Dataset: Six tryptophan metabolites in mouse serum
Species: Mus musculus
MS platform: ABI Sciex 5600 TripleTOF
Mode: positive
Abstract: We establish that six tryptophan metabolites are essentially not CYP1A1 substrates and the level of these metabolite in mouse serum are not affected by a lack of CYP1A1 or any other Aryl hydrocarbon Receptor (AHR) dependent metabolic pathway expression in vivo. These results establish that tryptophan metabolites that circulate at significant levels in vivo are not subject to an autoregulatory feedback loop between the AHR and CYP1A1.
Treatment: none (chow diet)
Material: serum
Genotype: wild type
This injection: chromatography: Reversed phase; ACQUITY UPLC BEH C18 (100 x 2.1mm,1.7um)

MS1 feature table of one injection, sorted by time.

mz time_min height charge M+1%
804.0002 13.64 1.6e3 - -
773.5816 13.64 1.6e3 - -
494.3222 13.69 2.0e5 1 27
808.5744 13.69 4.9e4 - -
516.3033 13.69 1.7e4 1 28
814.6827 13.69 9.2e3 - -
796.5796 13.69 4.3e3 - -
794.6011 13.69 2.9e3 - -
855.5607 13.69 2.8e3 1 49
791.5631 13.69 2.6e3 - -
793.5504 13.69 2.4e3 1 74
836.5903 13.69 2.0e3 - -
560.6842 13.69 1.6e3 - -
814.7989 13.73 3.2e3 - -
600.3754 13.73 2.5e3 - -
788.6098 13.73 2.4e3 - -
407.7474 13.73 2.3e3 - -
768.5526 13.73 2.2e3 - -
597.8959 13.73 1.7e3 - -
787.0305 13.73 1.7e3 - -
422.7596 13.73 1.5e3 - -
337.1659 13.73 1.5e3 - -
521.3414 13.77 3.8e5 - -
832.5800 13.77 1.9e4 1 48
818.5945 13.77 3.6e3 - -
678.4674 13.77 3.4e3 1 55
840.2799 13.77 2.8e3 - -
524.3663 13.77 1.7e3 - -
526.2906 13.81 1.1e5 1 27
548.2711 13.81 8.1e3 - -
820.5826 13.81 2.9e3 - -
856.5744 13.81 2.8e3 - -
787.6626 13.81 2.4e3 - -
691.4126 13.81 2.2e3 2 97
765.5225 13.81 2.1e3 - -
811.5248 13.81 1.7e3 - -
909.6600 13.81 1.6e3 - -
568.3373 13.86 8.5e5 - -
569.3410 13.86 8.0e5 1 8
590.3189 13.86 5.2e4 1 30
640.4119 13.86 2.6e3 - -
567.8769 13.86 1.7e3 - -
544.3376 13.90 1.1e6 1 37
502.2903 13.90 6.1e4 1 31
566.3186 13.90 4.4e4 1 32
478.2915 13.90 2.6e4 1 26
861.6642 13.90 2.3e3 - -
520.3374 13.94 2.0e6 1 36
542.3195 13.94 5.3e4 1 32
588.3726 13.94 1.3e4 - -
518.6873 13.94 9.3e3 1 32
589.4363 13.94 6.2e3 - -
623.4351 13.94 2.4e3 - -
288.6323 13.99 5.9e3 2 26
790.5562 13.99 4.3e3 - -
820.5836 13.99 3.9e3 - -
289.6313 13.99 2.7e3 - -
913.6036 13.99 2.2e3 - -
692.9146 13.99 2.1e3 - -
744.5911 13.99 1.9e3 - -
756.1493 14.03 2.4e3 - -
398.7589 14.03 2.1e3 2 64
583.3997 14.03 1.9e3 - -
651.4008 14.03 1.6e3 - -
570.3526 14.07 7.1e4 1 1
571.3533 14.07 2.7e4 - -
756.5500 14.07 1.3e4 - -
528.3063 14.07 5.9e3 - -
810.5246 14.07 2.3e3 - -
797.5816 14.07 2.3e3 - -
585.3649 14.07 1.7e3 - -
717.5536 14.07 1.5e3 - -
582.8968 14.07 1.5e3 - -
508.3380 14.12 2.0e4 - -
822.5601 14.12 2.1e3 - -
636.3867 14.12 1.7e3 - -
496.3383 14.16 7.3e5 1 23
267.6463 14.16 2.8e3 - -
818.5831 14.16 2.6e3 - -
810.5924 14.20 8.4e3 1 57
395.2189 14.20 7.3e3 - -
757.5546 14.20 6.3e3 - -
796.5828 14.20 4.5e3 - -
396.2206 14.20 4.0e3 - -
812.6073 14.20 3.3e3 - -
787.5907 14.20 2.8e3 - -
790.6799 14.20 2.7e3 - -
726.5543 14.20 2.4e3 - -
706.5389 14.20 2.2e3 - -
770.5804 14.20 2.2e3 - -
897.6062 14.20 2.2e3 - -
786.5115 14.20 2.0e3 - -
257.2476 14.20 2.0e3 - -
397.2119 14.20 1.9e3 - -
746.5667 14.20 1.8e3 - -
580.3595 14.20 1.6e3 - -
782.5656 14.25 7.3e4 - -
780.5482 14.25 5.8e4 1 48
828.5476 14.25 1.4e4 - -
766.5506 14.25 7.2e3 - -
804.5471 14.25 7.1e3 1 56
830.5603 14.25 4.7e3 - -
792.5652 14.25 4.2e3 - -
756.1598 14.25 3.9e3 - -
705.5758 14.25 3.3e3 - -
795.6065 14.25 2.3e3 - -
831.5520 14.25 2.2e3 - -
680.4225 14.25 2.0e3 - -
759.5702 14.29 5.9e5 1 12
546.3533 14.29 4.1e5 1 29
568.3356 14.29 4.1e4 1 33
504.3076 14.29 5.3e3 - -
772.5804 14.29 3.4e3 - -
778.5324 14.29 2.5e3 - -
768.5384 14.29 2.2e3 - -
835.5911 14.29 2.1e3 - -
861.6705 14.33 1.5e3 - -
496.3372 14.38 2.1e6 1 33
518.3190 14.38 5.7e4 1 32
454.2908 14.38 2.3e4 - -
494.7638 14.38 1.0e4 - -
478.3257 14.38 8.0e3 1 24
502.8041 14.38 7.9e3 - -
562.8324 14.38 7.1e3 - -
563.9001 14.38 3.4e3 - -
522.3524 14.42 7.4e4 1 31
297.1478 14.42 2.1e3 - -
840.2793 14.46 6.3e3 - -
768.5823 14.46 4.2e3 - -
603.9032 14.46 1.8e3 - -
767.5601 14.51 4.2e3 - -
520.3407 14.51 3.8e3 - -
608.4616 14.51 3.8e3 - -
787.5800 14.51 2.1e3 - -
546.3523 14.55 1.3e4 - -
343.2843 14.55 7.4e3 - -
337.1662 14.55 2.1e3 - -
545.3359 14.59 9.9e3 - -
407.7468 14.59 2.6e3 2 71
398.8417 14.59 2.0e3 - -
522.3530 14.63 9.4e5 - -
544.3352 14.63 5.4e4 1 29
480.3059 14.63 2.8e4 - -
540.3635 14.63 8.9e3 - -
289.6406 14.63 5.2e3 - -
760.4780 14.63 1.7e3 - -
523.3570 14.68 8.1e5 1 7
590.5177 14.68 7.1e3 - -
528.9821 14.68 6.5e3 - -
668.4211 14.68 3.6e3 - -
797.5929 14.68 2.3e3 - -
793.5581 14.68 2.3e3 - -
390.7703 14.68 2.2e3 - -
669.9259 14.68 2.1e3 - -
725.5578 14.72 4.9e3 1 67
811.5219 14.72 4.7e3 - -
791.5663 14.72 3.7e3 - -
762.5788 14.72 3.5e3 - -
675.5374 14.72 2.6e3 - -
663.4551 14.72 2.4e3 - -
662.9440 14.72 2.4e3 - -
640.9263 14.72 2.2e3 - -
815.6317 14.72 2.0e3 - -
816.5726 14.72 1.9e3 - -
703.5712 14.76 3.4e4 1 39
504.3420 14.76 4.5e3 1 46
408.7452 14.76 1.7e3 - -
787.0280 14.81 2.2e3 - -
863.4040 14.85 1.9e3 - -
787.5924 14.85 1.9e3 - -
678.4367 14.85 1.8e3 - -
716.4531 14.85 1.6e3 2 105
822.5976 14.85 1.5e3 - -
759.5696 14.89 6.2e5 - -
343.7865 14.89 3.4e3 - -
797.5792 14.89 2.1e3 - -
520.3359 14.89 1.8e3 - -
812.5394 14.89 1.5e3 - -
788.6088 14.94 2.1e3 - -
801.0366 14.94 1.6e3 - -
548.3679 14.98 5.3e4 1 30
815.6832 14.98 4.4e3 - -
464.3107 14.98 2.6e3 - -
781.0514 14.98 2.0e3 - -
757.6258 14.98 1.6e3 - -
850.5711 14.98 1.5e3 - -
510.3533 15.02 1.1e5 1 27
532.3352 15.02 1.2e4 - -
733.5460 15.02 3.5e3 1 41
796.5855 15.02 3.0e3 - -
756.1457 15.02 2.9e3 1 52
662.4280 15.02 2.4e3 - -
786.5202 15.02 2.3e3 - -
812.5975 15.02 2.3e3 - -
423.2518 15.02 2.2e3 - -
793.5497 15.02 1.9e3 - -
398.7606 15.07 2.2e3 - -
848.5338 15.07 2.0e3 1 77
787.6655 15.07 2.0e3 - -
790.6687 15.07 2.0e3 - -
794.6009 15.11 4.6e3 1 56
591.3812 15.11 2.5e3 - -
835.6595 15.11 1.7e3 1 53
678.4307 15.11 1.6e3 - -
672.4340 15.11 1.6e3 - -
797.5218 15.11 1.6e3 - -
878.5393 15.11 1.6e3 1 33
758.5659 15.15 6.2e5 - -
805.5510 15.15 8.4e3 - -
773.5862 15.15 2.3e3 - -
787.5809 15.15 2.1e3 - -
663.4479 15.15 1.7e3 - -
774.5746 15.15 1.6e3 - -
341.1766 15.15 1.6e3 - -
816.5809 15.15 1.5e3 - -
760.5718 15.20 1.7e5 1 8
283.2617 15.20 2.7e4 1 20
380.2071 15.20 4.6e3 1 33
765.5200 15.20 3.5e3 - -
757.1643 15.20 2.6e3 - -
759.6342 15.20 1.9e3 - -
265.2510 15.24 9.1e3 1 25
732.5494 15.24 7.3e3 1 49
841.3400 15.24 3.3e3 - -
790.6803 15.24 2.4e3 - -
754.5349 15.24 2.1e3 - -
786.5345 15.24 1.9e3 2 130
787.5193 15.24 1.9e3 - -
719.5605 15.24 1.5e3 - -
812.6036 15.24 1.5e3 - -
780.5492 15.28 1.3e5 - -
802.5312 15.28 8.0e3 1 51
685.4313 15.28 1.7e3 - -
793.0471 15.28 1.6e3 - -
864.5559 15.28 1.5e3 - -
536.3672 15.33 6.8e3 - -
820.5783 15.33 2.8e3 1 68
800.0323 15.33 1.5e3 - -
345.3350 15.37 2.5e3 - -
794.5639 15.37 2.2e3 - -
812.5321 15.37 2.2e3 - -
811.5311 15.37 2.1e3 - -
788.6557 15.41 3.0e3 - -
819.5982 15.41 1.9e3 - -
788.6012 15.41 1.7e3 - -
789.6129 15.41 1.6e3 - -
789.5308 15.41 1.6e3 - -
769.5550 15.45 3.1e3 - -
798.5270 15.45 2.1e3 - -
791.5356 15.45 2.0e3 - -
801.5343 15.45 1.9e3 - -
880.4775 15.45 1.5e3 - -
524.3689 15.50 3.3e5 1 32
546.3499 15.50 2.7e4 - -
482.3222 15.50 7.1e3 - -
746.5653 15.50 2.4e3 1 48
799.5325 15.50 2.3e3 - -
681.4203 15.50 2.0e3 - -
769.5883 15.50 1.5e3 - -
814.6257 15.54 3.5e3 - -
762.5717 15.54 2.6e3 - -
744.5750 15.54 2.1e3 - -
826.5924 15.54 2.0e3 - -
663.4431 15.54 1.9e3 1 49
835.5949 15.54 1.8e3 - -
725.5476 15.54 1.8e3 - -
670.4252 15.54 1.7e3 - -
531.0112 15.54 1.6e3 - -
813.5370 15.54 1.5e3 - -
407.7467 15.58 2.8e3 2 58
854.5501 15.58 1.8e3 - -
866.5736 15.58 1.6e3 - -
781.5523 15.63 5.7e4 - -
764.5184 15.63 4.6e3 - -
798.5193 15.63 2.0e3 2 70
797.5161 15.63 2.0e3 - -
818.5802 15.67 3.0e3 - -
770.5664 15.67 2.8e3 - -
793.5577 15.67 2.4e3 - -
748.5204 15.67 2.1e3 - -
724.5217 15.67 1.5e3 - -
787.5993 15.71 2.2e3 - -
781.0568 15.71 1.9e3 - -
790.5526 15.76 6.6e3 1 58
429.3167 15.80 2.0e3 - -
745.5862 15.80 1.7e3 - -
482.3218 15.89 2.9e4 1 27
524.3688 15.93 1.5e6 1 47
546.3510 15.93 7.4e4 1 29
552.3290 15.93 1.3e4 1 52
592.6569 15.93 5.7e3 - -
290.6475 15.93 5.0e3 - -
506.3558 15.93 4.9e3 - -
531.0124 15.93 4.6e3 - -
281.6632 15.93 2.9e3 - -
291.6463 15.93 2.8e3 - -
593.7212 15.93 2.6e3 - -
311.1608 15.93 2.4e3 - -
812.5915 15.93 1.9e3 - -
681.4261 15.97 3.9e3 2 78
669.4278 15.97 3.1e3 - -
793.5611 16.02 3.7e3 - -
794.5605 16.02 3.1e3 - -
750.5363 16.02 3.0e3 - -
796.5958 16.02 1.9e3 - -
788.6093 16.02 1.7e3 - -
419.7465 16.06 2.0e3 2 77
792.5458 16.06 1.8e3 - -
766.5483 16.10 3.4e3 - -
733.5531 16.10 1.9e3 - -
799.5273 16.10 1.8e3 - -
303.2312 16.19 9.1e3 - -
865.5247 16.19 2.3e3 - -
840.2770 16.19 2.0e3 - -
783.5692 16.23 2.0e5 - -
550.3842 16.23 4.0e4 1 29
311.2934 16.23 4.2e3 1 25
572.3665 16.23 3.7e3 - -
765.5228 16.23 2.2e3 - -
293.2831 16.23 1.9e3 1 31
794.5715 16.32 4.3e3 1 47
355.2828 16.32 2.2e3 - -
804.5475 16.36 2.3e4 1 54
336.2768 16.36 2.4e3 2 39
782.5657 16.40 2.4e5 - -
784.5790 16.40 2.0e5 - -
279.2316 16.40 1.7e4 - -
689.5556 16.40 8.2e3 1 40
748.5232 16.40 2.6e3 - -
335.1508 16.40 1.9e3 - -
466.3280 16.45 3.2e3 - -
770.5682 16.49 5.4e3 - -
283.2621 16.49 1.6e3 - -
510.3892 16.58 9.1e3 - -
468.3425 16.58 3.4e3 - -
814.6825 16.62 1.2e4 - -
650.4358 16.62 8.9e3 1 36
672.4183 16.62 2.0e3 1 48
819.5774 16.62 1.9e3 - -
355.2830 16.66 2.3e4 1 22
377.2646 16.66 5.7e3 - -
337.2727 16.66 5.0e3 - -
263.2361 16.66 4.8e3 - -
538.3832 16.66 3.3e3 1 37
813.6800 16.79 2.1e4 - -
367.1880 16.79 3.0e3 - -
746.5632 16.79 2.5e3 - -
829.5487 16.84 2.8e3 - -
793.5803 16.84 2.1e3 - -
487.3569 16.84 2.0e3 - -
744.5563 16.88 8.7e3 - -
791.5569 16.92 2.4e3 - -
708.5069 16.97 1.6e3 1 50
622.4043 16.97 1.6e3 - -
538.3845 17.01 3.4e4 1 28
443.3332 17.01 4.7e3 1 35
399.3063 17.01 3.8e3 - -
560.3662 17.01 3.2e3 - -
866.5844 17.01 2.2e3 - -
398.8415 17.01 2.2e3 2 56
686.4357 17.01 1.8e3 - -
732.6037 17.05 5.1e3 - -
738.5026 17.05 2.0e3 1 57
816.6948 17.05 1.6e3 - -
675.6728 17.09 1.1e4 1 59
321.3141 17.09 3.6e3 1 23
383.3663 17.09 2.6e3 - -
745.5879 17.09 2.5e3 - -
393.6057 17.09 2.0e3 - -
357.2964 17.09 1.6e3 - -
858.5923 17.09 1.6e3 - -
771.6014 17.09 1.5e3 - -
338.3406 17.14 2.8e5 1 29
685.4328 17.14 3.9e3 - -
815.6307 17.14 2.5e3 - -
746.5781 17.14 1.9e3 - -
708.4972 17.14 1.8e3 - -
906.5643 17.14 1.8e3 - -
874.5723 17.14 1.5e3 - -
329.2465 17.18 4.7e4 1 24
766.5632 17.18 5.7e3 - -
831.5648 17.18 4.1e3 - -
745.5516 17.18 2.8e3 - -
385.1640 17.18 2.7e3 - -
835.5966 17.18 2.6e3 - -
816.5712 17.18 2.4e3 - -
343.6838 17.18 2.2e3 - -
663.4495 17.18 2.1e3 - -
716.5179 17.18 2.0e3 - -
855.5608 17.18 1.9e3 - -
754.5329 17.18 1.6e3 - -
790.6207 17.18 1.5e3 - -
790.5576 17.22 5.2e3 - -
742.5401 17.22 1.5e3 - -
818.5849 17.27 3.8e3 - -
407.3444 17.27 2.5e3 2 60
850.5814 17.27 1.6e3 - -
255.2307 17.31 2.8e3 - -
771.5718 17.31 2.6e3 - -
774.5845 17.31 2.5e3 - -
